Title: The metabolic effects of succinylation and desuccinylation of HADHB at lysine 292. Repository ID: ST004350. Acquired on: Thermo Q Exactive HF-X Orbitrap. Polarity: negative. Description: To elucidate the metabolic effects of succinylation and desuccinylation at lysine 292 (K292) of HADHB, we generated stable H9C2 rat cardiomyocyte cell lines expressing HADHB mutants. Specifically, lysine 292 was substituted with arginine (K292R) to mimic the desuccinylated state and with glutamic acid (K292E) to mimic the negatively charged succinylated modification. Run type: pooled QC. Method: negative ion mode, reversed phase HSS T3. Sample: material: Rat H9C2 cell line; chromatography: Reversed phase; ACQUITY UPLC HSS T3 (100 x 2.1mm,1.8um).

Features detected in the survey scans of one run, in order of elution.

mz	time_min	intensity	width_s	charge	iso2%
409.3115	7.07	3.8e6	6	1	-
257.2111	7.07	2.0e6	4	-	-
507.2730	7.07	8.6e5	12	-	-
381.1404	7.07	7.4e5	5	-	-
529.2747	7.07	6.2e5	14	-	-
379.0755	7.07	6.2e5	11	-	-
114.9483	7.07	6.1e5	16	-	-
140.9930	7.07	5.5e5	14	-	-
276.1592	7.09	9.6e5	3	-	-
122.9748	7.09	7.7e5	13	-	-
77.7910	7.09	7.3e5	16	-	-
649.0908	7.09	7.2e5	10	-	-
307.1575	7.09	6.4e5	16	-	-
325.2073	7.09	5.7e5	3	-	-
843.5133	7.09	5.4e5	13	-	-
237.1494	7.09	4.4e5	3	-	-
244.9843	7.10	4.2e6	59	-	-
263.1645	7.10	3.6e6	4	-	-
344.9780	7.10	2.8e6	56	-	-
135.9697	7.10	1.8e6	23	-	-
477.3409	7.10	1.8e6	3	-	-
413.0355	7.10	1.1e6	14	-	-
390.2677	7.10	1.0e6	10	-	-
505.0483	7.10	9.9e5	8	1	-
384.2749	7.10	9.5e5	4	-	-
559.0356	7.10	8.2e5	17	-	-
79.9541	7.10	6.0e5	22	-	-
282.9946	7.10	5.6e5	11	-	-
361.1866	7.11	5.6e6	4	1	-
449.0560	7.11	1.7e6	10	-	-
339.1393	7.11	1.1e6	4	-	-
323.1687	7.11	1.0e6	14	-	-
423.1946	7.11	1.0e6	12	-	-
127.0173	7.11	6.2e5	24	-	-
465.3399	7.11	5.6e5	4	-	-
315.2534	7.11	5.2e5	12	-	-
131.0348	7.12	6.0e6	3	-	-
83.0241	7.12	4.6e6	7	-	-
157.0508	7.12	3.0e6	6	-	-
90.0086	7.12	2.3e6	3	-	-
109.0395	7.12	1.9e6	7	-	-
171.0661	7.12	1.8e6	3	-	-
328.2569	7.12	1.0e6	4	-	-
95.0240	7.12	6.9e5	17	-	-
93.0083	7.12	6.8e5	7	-	-
173.0814	7.12	6.2e5	6	-	-
415.0342	7.12	5.4e5	10	-	-
281.2117	7.12	5.0e5	5	-	-
307.1215	7.14	1.6e6	5	-	-
413.1389	7.14	1.1e6	8	-	-
446.9964	7.14	7.9e5	9	-	-
411.2295	7.15	1.4e6	4	-	-
776.5566	7.15	1.3e6	26	-	-
411.0386	7.15	1.1e6	11	-	-
377.0785	7.15	7.7e5	15	-	-
725.5247	7.15	5.3e5	20	-	-
463.2803	7.15	4.5e5	8	-	-
431.1506	7.16	5.7e6	14	1	-
774.5436	7.16	2.9e6	25	-	-
335.2366	7.16	2.3e6	6	-	-
766.5401	7.16	1.5e6	21	-	-
321.1732	7.16	9.4e5	22	-	-
382.9038	7.16	8.3e5	8	-	-
384.9021	7.16	7.8e5	6	-	-
726.5432	7.16	7.2e5	18	-	-
314.1671	7.16	6.4e5	12	-	-
698.5157	7.16	6.2e5	7	-	-
429.3023	7.16	5.5e5	7	-	-
398.1996	7.16	5.4e5	12	-	-
483.2738	7.17	4.8e6	9	1	-
415.2925	7.17	4.1e6	3	-	-
760.6429	7.17	3.2e6	3	1	-
416.2992	7.17	2.6e6	3	-	-
573.0881	7.17	2.2e6	5	1	75
425.3202	7.17	2.1e6	4	-	-
480.3104	7.17	1.7e6	6	1	-
450.3002	7.17	1.6e6	11	-	-
426.3242	7.17	1.3e6	4	-	-
378.3085	7.17	9.5e5	4	-	-
342.2667	7.17	8.3e5	5	-	-
556.2699	7.17	6.9e5	25	-	-
554.2911	7.17	5.9e5	12	-	-
437.2108	7.17	5.7e5	3	-	-
241.0383	7.17	5.0e5	9	-	-
531.2738	7.17	4.8e5	9	-	-
237.1855	7.17	4.6e5	8	-	-
818.5070	7.17	4.6e5	16	-	-
241.1803	7.17	4.4e5	15	-	-
299.2026	7.19	5.9e6	3	-	-
225.1850	7.19	3.2e6	6	1	-
554.2841	7.19	7.0e5	17	-	-
384.1852	7.19	6.5e5	14	-	-
421.3081	7.19	5.9e5	4	-	-
281.1223	7.20	1.2e6	4	-	-
400.9137	7.20	5.2e5	11	-	-
760.5184	7.20	5.1e5	11	-	-
398.9176	7.21	8.3e5	12	-	-
396.9201	7.21	7.6e5	12	-	-
363.2407	7.21	5.4e5	8	-	-
543.2942	7.23	5.3e6	5	1	-
